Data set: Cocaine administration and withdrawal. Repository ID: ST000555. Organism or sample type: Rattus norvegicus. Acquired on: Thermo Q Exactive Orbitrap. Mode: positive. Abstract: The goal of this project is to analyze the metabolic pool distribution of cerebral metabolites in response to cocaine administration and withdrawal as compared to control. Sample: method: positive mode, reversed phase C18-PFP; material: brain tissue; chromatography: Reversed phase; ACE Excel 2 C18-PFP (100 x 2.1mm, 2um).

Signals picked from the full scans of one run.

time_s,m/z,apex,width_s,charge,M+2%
32,146.2,9.2e5,4,-,-
33,164.8,6.9e5,3,-,-
33,139.0,5.3e5,4,1,-
33,232.8,3.2e5,3,-,-
33,166.2,3.0e5,3,-,-
33,178.9,2.8e5,4,-,-
33,246.8,1.5e5,3,-,-
33,123.0,9.6e6,4,1,14
33,150.9,4.3e6,4,1,16
33,105.1,1.8e6,4,1,-
33,218.8,1.8e6,4,-,-
33,136.9,1.3e6,3,-,-
33,219.9,5.7e5,4,-,-
33,220.8,5.4e5,4,1,-
33,133.0,4.9e5,4,1,24
33,119.1,4.7e5,3,-,-
33,103.3,4.1e5,3,-,-
33,138.1,3.2e5,4,-,-
33,234.8,2.6e5,3,1,-
33,121.1,1.9e5,3,-,-
33,89.2,1.8e5,3,-,-
33,149.0,1.7e5,4,-,-
34,166.8,5.9e5,4,-,-
35,147.1,3.8e6,2,1,-
36,185.1,2.8e5,3,-,-
37,207.1,3.3e5,3,-,-
37,494.7,1.7e5,2,-,-
37,290.9,1.7e5,3,-,-
37,426.8,1.6e5,2,-,-
37,107.1,5.6e5,3,-,-
37,191.0,5.4e5,2,-,-
37,169.0,5.4e5,3,-,-
37,274.9,3.0e5,2,-,-
37,342.8,2.2e5,2,-,-
37,258.9,2.2e5,2,-,-
37,358.9,1.8e5,2,-,-
37,510.7,1.7e5,2,1,-
37,562.6,1.7e5,1,1,-
37,326.8,1.6e5,2,-,-
37,194.1,3.7e5,2,-,-
